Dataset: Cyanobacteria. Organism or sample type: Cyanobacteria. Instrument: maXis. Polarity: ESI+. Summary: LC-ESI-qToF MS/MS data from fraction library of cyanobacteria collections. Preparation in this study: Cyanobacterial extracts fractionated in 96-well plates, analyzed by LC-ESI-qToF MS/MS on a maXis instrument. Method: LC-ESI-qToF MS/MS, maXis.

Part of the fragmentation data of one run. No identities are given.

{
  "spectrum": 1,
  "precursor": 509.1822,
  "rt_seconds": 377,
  "x": [119.1003, 127.0321, 251.0893, 287.1664, 337.7343, 448.2634, 471.2071, 507.1891, 507.3275, 509.1844],
  "intensity": [8, 8, 9, 9, 9, 8, 18, 74, 100, 58]
}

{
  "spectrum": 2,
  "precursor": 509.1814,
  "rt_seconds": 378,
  "x": [223.0921, 354.1191, 357.1396, 357.1772, 421.2124, 471.2146, 473.2020, 507.1901, 507.3290, 509.1864],
  "intensity": [14, 8, 8, 7, 12, 9, 6, 71, 100, 65]
}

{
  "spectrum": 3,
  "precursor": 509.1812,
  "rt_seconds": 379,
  "x": [171.0592, 223.0906, 309.0839, 334.9899, 421.2124, 471.2178, 506.3407, 507.1866, 507.3275, 509.1853],
  "intensity": [6, 6, 4, 4, 5, 6, 4, 82, 100, 55]
}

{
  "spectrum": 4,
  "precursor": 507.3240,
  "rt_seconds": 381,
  "x": [134.0768, 235.0967, 274.1443, 288.9123, 301.1118, 341.1986, 359.1770, 421.2084, 471.2124, 507.3288],
  "intensity": [4, 3, 3, 3, 3, 3, 5, 3, 4, 100]
}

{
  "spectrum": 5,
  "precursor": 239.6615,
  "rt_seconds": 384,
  "x": [135.0555, 151.0898, 154.1130, 165.1062, 173.0770, 189.0923, 201.1869, 204.1205, 218.1371, 226.1431],
  "intensity": [35, 82, 39, 35, 40, 45, 35, 46, 100, 35]
}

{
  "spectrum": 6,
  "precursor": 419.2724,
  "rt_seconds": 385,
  "x": [155.0628, 157.0662, 227.0248, 293.1380, 313.2185, 337.2336, 388.0186, 391.0896, 406.6900, 419.2771],
  "intensity": [5, 4, 4, 5, 4, 4, 4, 4, 4, 100]
}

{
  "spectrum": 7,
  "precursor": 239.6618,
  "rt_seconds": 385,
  "x": [109.1009, 165.0703, 165.1086, 179.0911, 185.0564, 189.0976, 196.1027, 204.1169, 218.1318, 225.1425],
  "intensity": [25, 25, 36, 29, 26, 43, 28, 36, 45, 100]
}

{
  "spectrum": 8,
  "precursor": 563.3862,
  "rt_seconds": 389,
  "x": [131.0894, 164.0340, 226.9469, 247.0864, 288.9291, 315.2324, 468.2424, 494.2586, 561.4044, 563.3909],
  "intensity": [6, 8, 7, 6, 7, 7, 6, 7, 10, 100]
}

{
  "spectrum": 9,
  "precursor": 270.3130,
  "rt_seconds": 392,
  "x": [99.0460, 156.1372, 158.9643, 163.0847, 193.2016, 212.9672, 223.1707, 244.7982, 245.1252, 270.3151],
  "intensity": [7, 5, 6, 6, 5, 6, 6, 5, 6, 100]
}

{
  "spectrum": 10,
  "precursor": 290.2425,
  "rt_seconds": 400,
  "x": [158.9622, 160.1333, 173.1347, 204.1412, 255.2209, 274.2139, 286.3211, 288.1685, 288.3252, 290.2442],
  "intensity": [7, 13, 7, 8, 9, 7, 7, 8, 9, 100]
}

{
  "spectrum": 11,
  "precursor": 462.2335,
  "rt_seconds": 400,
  "x": [135.0533, 137.1376, 146.0661, 173.1373, 335.1472, 337.1579, 338.1622, 359.2378, 460.2343, 462.2381],
  "intensity": [9, 8, 24, 8, 7, 28, 9, 8, 33, 100]
}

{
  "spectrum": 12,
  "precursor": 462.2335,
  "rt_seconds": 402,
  "x": [119.0895, 145.1022, 146.0680, 191.1004, 215.0400, 337.1569, 338.1550, 344.7436, 460.2377, 462.2383],
  "intensity": [8, 12, 27, 7, 8, 34, 21, 8, 14, 100]
}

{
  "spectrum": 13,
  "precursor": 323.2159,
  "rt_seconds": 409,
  "x": [149.0955, 165.0882, 180.1129, 195.0973, 221.1138, 222.1180, 285.2827, 305.2122, 321.2440, 323.2176],
  "intensity": [17, 7, 8, 8, 100, 14, 7, 9, 32, 49]
}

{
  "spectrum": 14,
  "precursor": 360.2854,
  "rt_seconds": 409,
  "x": [105.0711, 119.0819, 158.9634, 163.1420, 195.1093, 208.1720, 328.2628, 329.2631, 330.2655, 360.2879],
  "intensity": [14, 7, 7, 6, 6, 7, 100, 18, 10, 29]
}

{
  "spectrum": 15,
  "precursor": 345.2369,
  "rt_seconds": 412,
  "x": [131.0825, 177.1632, 183.0858, 195.1370, 219.1734, 241.1327, 294.1848, 299.7220, 305.2066, 343.2220],
  "intensity": [85, 90, 88, 94, 96, 85, 88, 100, 85, 85]
}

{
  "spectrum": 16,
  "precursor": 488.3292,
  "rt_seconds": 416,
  "x": [245.1393, 258.1480, 274.1418, 275.1454, 288.1570, 289.1588, 306.1635, 470.3221, 471.3322, 488.3347],
  "intensity": [24, 30, 100, 25, 93, 22, 14, 14, 11, 19]
}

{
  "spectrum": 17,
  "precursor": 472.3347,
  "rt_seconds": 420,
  "x": [128.1105, 159.0896, 241.1198, 274.1437, 414.2878, 433.8470, 467.7679, 470.3233, 470.3922, 472.3394],
  "intensity": [3, 2, 3, 4, 3, 3, 3, 21, 3, 100]
}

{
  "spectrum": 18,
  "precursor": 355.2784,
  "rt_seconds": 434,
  "x": [141.0042, 191.1030, 230.1020, 231.1777, 251.1241, 288.9265, 295.1240, 301.3673, 321.0845, 333.3026],
  "intensity": [63, 76, 100, 64, 69, 94, 81, 77, 97, 66]
}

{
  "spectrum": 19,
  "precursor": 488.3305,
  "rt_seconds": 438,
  "x": [248.1248, 259.1430, 274.1411, 275.1468, 288.1570, 289.1566, 306.1693, 357.1959, 470.3217, 488.3378],
  "intensity": [14, 12, 100, 25, 77, 40, 19, 17, 17, 34]
}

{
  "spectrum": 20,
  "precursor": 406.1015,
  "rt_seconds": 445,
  "x": [94.0744, 278.1479, 341.1921, 367.3142, 368.1310, 369.1332, 370.1302, 372.1231, 404.1096, 406.1041],
  "intensity": [10, 10, 16, 9, 13, 9, 26, 10, 36, 100]
}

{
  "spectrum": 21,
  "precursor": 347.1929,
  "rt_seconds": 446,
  "x": [117.0720, 207.1382, 216.0999, 285.1667, 301.0596, 303.1865, 315.2143, 321.9225, 327.2204, 347.1956],
  "intensity": [8, 9, 7, 7, 7, 7, 7, 7, 7, 100]
}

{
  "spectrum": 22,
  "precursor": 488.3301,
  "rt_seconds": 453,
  "x": [246.1085, 247.1131, 274.1394, 274.1872, 358.2019, 438.2959, 440.3120, 470.3237, 471.3280, 488.3334],
  "intensity": [23, 16, 14, 8, 11, 25, 12, 70, 33, 100]
}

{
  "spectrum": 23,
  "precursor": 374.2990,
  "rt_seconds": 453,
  "x": [121.0275, 163.9933, 164.9629, 205.0832, 207.9882, 269.1990, 273.1830, 309.1017, 372.1680, 374.3032],
  "intensity": [10, 10, 13, 12, 9, 9, 14, 8, 12, 100]
}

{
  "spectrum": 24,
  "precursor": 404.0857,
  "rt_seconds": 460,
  "x": [150.0641, 171.1139, 182.0788, 226.0543, 249.1382, 273.1928, 357.2021, 390.2240, 402.0896, 404.0876],
  "intensity": [5, 4, 5, 4, 9, 5, 5, 4, 77, 100]
}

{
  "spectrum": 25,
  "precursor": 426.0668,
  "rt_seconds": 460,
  "x": [100.9821, 154.1324, 181.0399, 184.9020, 288.9221, 316.2219, 371.1682, 406.1240, 424.0742, 426.0725],
  "intensity": [9, 9, 7, 8, 8, 9, 9, 10, 55, 100]
}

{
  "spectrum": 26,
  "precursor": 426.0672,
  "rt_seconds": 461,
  "x": [203.0735, 236.0557, 288.9212, 327.2281, 344.1083, 385.1786, 387.2343, 420.4428, 424.0735, 426.0713],
  "intensity": [4, 4, 5, 4, 4, 4, 4, 4, 54, 100]
}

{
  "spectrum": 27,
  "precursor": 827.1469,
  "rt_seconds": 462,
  "x": [226.9492, 288.9229, 424.0747, 425.0764, 426.0708, 427.0734, 428.0684, 429.0714, 430.0633, 761.0710],
  "intensity": [5, 4, 68, 23, 100, 37, 42, 6, 5, 4]
}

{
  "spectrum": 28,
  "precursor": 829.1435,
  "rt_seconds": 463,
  "x": [339.2171, 380.1618, 424.0746, 425.0767, 426.0716, 427.0746, 428.0686, 429.0767, 430.0590, 727.6777],
  "intensity": [10, 10, 100, 11, 92, 38, 60, 17, 15, 11]
}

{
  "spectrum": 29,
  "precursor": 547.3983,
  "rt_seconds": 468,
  "x": [238.0069, 281.0327, 293.1778, 294.1802, 311.1902, 312.1903, 329.2003, 334.2025, 545.3665, 547.4050],
  "intensity": [8, 7, 91, 19, 100, 16, 28, 7, 14, 23]
}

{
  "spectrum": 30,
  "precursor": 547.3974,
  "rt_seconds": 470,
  "x": [293.1797, 294.1830, 311.1905, 311.2415, 312.1949, 313.1947, 329.1978, 330.2034, 545.3665, 547.4025],
  "intensity": [93, 21, 100, 12, 25, 15, 36, 14, 28, 38]
}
